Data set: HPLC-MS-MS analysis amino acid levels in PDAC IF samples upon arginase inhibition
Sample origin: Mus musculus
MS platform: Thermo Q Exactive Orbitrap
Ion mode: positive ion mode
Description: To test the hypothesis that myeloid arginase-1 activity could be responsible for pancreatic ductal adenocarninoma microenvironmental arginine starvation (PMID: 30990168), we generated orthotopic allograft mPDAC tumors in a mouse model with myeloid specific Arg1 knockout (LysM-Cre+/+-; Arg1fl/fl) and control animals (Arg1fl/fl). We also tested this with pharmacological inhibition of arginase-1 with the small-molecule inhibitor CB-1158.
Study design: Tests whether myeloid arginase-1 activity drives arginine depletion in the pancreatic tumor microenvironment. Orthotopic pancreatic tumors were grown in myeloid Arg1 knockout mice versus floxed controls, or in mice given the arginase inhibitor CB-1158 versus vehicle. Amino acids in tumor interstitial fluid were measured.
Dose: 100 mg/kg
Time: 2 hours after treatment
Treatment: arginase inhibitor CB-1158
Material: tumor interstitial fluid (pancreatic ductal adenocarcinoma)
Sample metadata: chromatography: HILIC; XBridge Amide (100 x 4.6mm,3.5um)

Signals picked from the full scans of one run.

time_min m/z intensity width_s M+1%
6.71 117.113 8.2e5 6 -
6.71 124.087 7.5e5 12 6
6.71 345.249 5.5e5 5 -
6.71 273.084 4.2e5 7 -
6.71 166.072 4.2e5 7 -
6.71 80.948 2.8e5 14 -
6.71 155.087 2.7e5 6 -
6.71 126.066 2.4e5 7 -
6.71 446.259 2.3e5 6 -
6.71 129.102 2.1e5 50 -
6.71 213.934 1.9e5 7 -
6.71 274.164 1.4e5 6 -
6.71 242.113 1.4e5 7 -
6.71 197.960 1.3e5 7 -
6.71 114.069 1.2e5 10 -
6.71 230.916 1.2e5 6 -
6.71 214.942 1.0e5 6 -
6.71 490.285 1.0e5 7 -
6.71 266.138 9.7e4 6 -
6.71 82.945 9.4e4 13 -
6.71 236.150 8.7e4 5 -
6.71 238.987 8.6e4 9 -
6.71 300.180 8.5e4 6 -
6.71 232.913 8.0e4 6 -
6.71 215.931 7.9e4 19 -
6.71 189.890 7.3e4 6 -
6.71 114.127 7.0e4 9 -
6.71 121.974 6.2e4 22 -
6.71 162.112 5.7e4 6 -
6.71 261.131 5.7e4 33 -
6.71 137.064 5.7e4 13 -
6.71 191.887 5.6e4 5 -
6.73 194.117 8.2e5 9 -
6.73 240.101 4.2e5 9 14
6.73 209.987 2.4e5 12 -
6.73 156.984 2.3e5 11 -
6.73 210.133 1.2e5 9 -
6.73 298.114 1.1e5 9 -
6.73 287.196 9.9e4 6 -
6.73 170.957 8.2e4 9 -
6.73 290.159 7.6e4 9 -
6.73 158.981 7.5e4 11 -
6.73 407.188 7.0e4 4 -
6.73 216.940 6.1e4 6 -
6.73 104.107 4.3e4 36 -
6.73 216.021 4.3e4 11 -
6.73 191.132 4.1e4 6 -
6.73 199.144 4.1e4 8 -
6.76 198.010 5.3e5 12 6
6.76 211.984 1.6e5 12 -
6.76 402.232 1.5e5 8 -
6.76 168.960 1.3e5 11 -
6.76 218.082 6.0e4 6 -
6.76 263.139 5.9e4 9 -
6.76 182.048 4.8e4 12 -
6.76 181.052 4.6e4 6 -
6.76 196.006 4.5e4 22 -
6.78 113.107 2.9e5 29 -
6.81 116.107 2.7e5 9 -
6.81 244.154 1.9e5 11 12
6.81 150.106 3.9e4 10 -
6.83 358.206 9.0e4 8 -
6.83 155.118 4.0e4 16 -
6.86 112.050 6.9e5 10 4
6.86 228.098 3.1e5 10 10
6.86 177.102 4.8e4 10 -
6.86 259.103 4.7e4 10 -
6.86 133.072 3.6e4 11 -
6.86 150.119 3.5e4 11 -
6.89 271.074 8.3e4 27 -
6.91 314.180 1.1e5 9 -
6.91 411.117 9.6e4 9 -
6.91 186.112 8.3e4 12 -
6.91 102.128 5.8e4 9 -
6.94 338.049 3.4e5 12 -
6.94 177.043 2.8e5 13 -
6.94 179.040 2.6e5 14 -
6.94 340.046 2.5e5 12 -
6.94 336.052 1.9e5 12 -
6.94 173.081 1.4e5 9 -
6.94 285.046 1.2e5 13 -
6.94 232.166 1.1e5 9 -
6.94 232.164 9.7e4 9 -
6.94 342.043 8.5e4 12 -
6.94 287.044 7.7e4 13 -
6.94 233.152 7.4e4 11 -
6.94 232.169 4.0e4 9 -
6.94 88.063 4.0e4 11 -
6.94 159.051 3.5e4 9 -
6.97 283.049 9.4e4 13 -
6.99 147.076 3.5e5 16 -
6.99 173.092 1.7e5 14 -
6.99 171.076 1.3e5 18 -
6.99 204.123 6.6e4 25 -
6.99 146.027 6.0e4 18 -
6.99 167.081 4.8e4 14 -
6.99 185.128 4.3e4 12 -
7.02 130.050 7.4e5 15 5
7.02 144.065 4.1e5 15 7
7.02 158.081 3.0e5 18 -
7.02 135.066 2.1e5 16 -
7.02 191.048 1.5e5 8 -
7.02 364.196 1.5e5 12 -
7.02 148.060 1.3e5 13 -
7.02 201.112 1.1e5 41 -
7.02 436.253 6.5e4 21 -
7.02 174.076 3.7e4 9 -
7.04 276.180 9.2e5 9 13
7.04 74.096 7.3e5 12 -
7.04 138.043 4.2e5 6 -
7.04 270.154 2.7e5 7 -
7.04 138.034 2.0e5 5 -
7.04 159.076 1.9e5 18 -
7.04 106.086 1.8e5 12 -
7.04 169.061 1.7e5 7 -
7.04 190.107 1.7e5 14 -
7.04 60.064 1.6e5 32 -
7.04 185.164 1.5e5 15 -
7.04 219.079 1.5e5 6 -
7.04 133.117 1.4e5 7 -
7.04 88.021 1.4e5 6 -
7.04 253.128 1.3e5 6 -
7.04 175.054 1.3e5 6 -
7.04 270.085 1.2e5 6 -
7.04 219.122 1.1e5 48 -
7.04 222.097 9.7e4 17 -
7.04 174.113 9.1e4 13 -
7.04 178.072 8.6e4 6 -
7.04 130.061 8.6e4 6 -
7.04 152.070 8.3e4 32 -
7.04 372.248 7.4e4 6 -
7.04 348.237 7.0e4 6 -
7.04 186.058 6.4e4 6 -
7.04 153.066 5.5e4 39 -
7.04 156.102 4.7e4 19 -
7.04 154.086 4.5e4 9 -
7.04 155.081 4.2e4 12 -
7.04 162.076 3.6e4 11 -
7.07 473.177 8.6e5 6 -
7.07 387.213 7.2e5 6 21
7.07 243.053 4.2e5 9 -
7.07 444.193 4.1e5 7 -
7.07 159.091 4.1e5 10 -
7.07 432.237 3.6e5 10 -
7.07 415.211 3.5e5 9 -
7.07 393.285 3.2e5 6 -
7.07 144.080 2.9e5 10 -
7.07 132.081 2.2e5 10 -
7.07 178.143 2.0e5 7 -
7.07 128.107 1.7e5 16 -
7.07 385.316 1.6e5 7 -
7.07 275.110 1.5e5 6 -
7.07 246.170 1.4e5 4 -
7.07 194.128 1.3e5 10 -
7.07 170.060 1.3e5 6 -
7.07 326.145 1.3e5 9 -
7.07 258.108 1.2e5 6 -
7.07 200.085 1.1e5 7 -
7.07 160.075 1.1e5 6 -
7.07 332.096 1.1e5 6 -
7.07 129.066 1.1e5 50 -
7.07 281.008 1.1e5 6 -
7.07 346.221 1.0e5 7 -
7.07 204.087 9.1e4 16 -
7.07 143.073 7.1e4 6 -
7.07 152.056 6.3e4 7 -
7.07 98.077 6.1e4 7 -
7.07 126.066 6.1e4 10 -
7.07 300.201 5.8e4 22 -
7.07 288.180 5.6e4 6 -
7.07 236.149 4.5e4 15 -
7.07 76.076 4.3e4 13 -
7.07 168.065 4.3e4 29 -
7.07 164.128 3.5e4 9 -
7.09 217.140 5.8e5 10 -
7.09 174.107 3.4e5 7 -
7.09 402.211 3.0e5 7 -
7.09 265.035 2.5e5 7 -
7.09 170.128 2.4e5 11 -
7.09 206.095 1.9e5 9 -
7.09 303.065 1.6e5 7 -
7.09 103.054 1.4e5 9 -
7.09 213.934 9.9e4 32 -
7.09 185.092 8.6e4 36 -
7.09 371.301 8.4e4 9 -
7.09 177.102 7.9e4 11 -
7.09 338.967 7.4e4 6 -
7.09 337.142 6.2e4 19 -
7.09 161.092 5.5e4 12 -
7.09 107.049 4.9e4 8 -
7.09 183.076 4.5e4 12 -
7.09 187.107 4.4e4 12 -
7.11 169.084 6.9e5 8 -
7.11 111.081 5.3e5 8 -
7.11 178.117 5.1e5 8 -
7.11 139.112 5.0e5 10 -
7.11 140.079 4.0e5 8 -
7.11 166.093 4.0e5 8 -
7.11 118.065 3.4e5 12 -
7.11 152.107 3.4e5 10 -
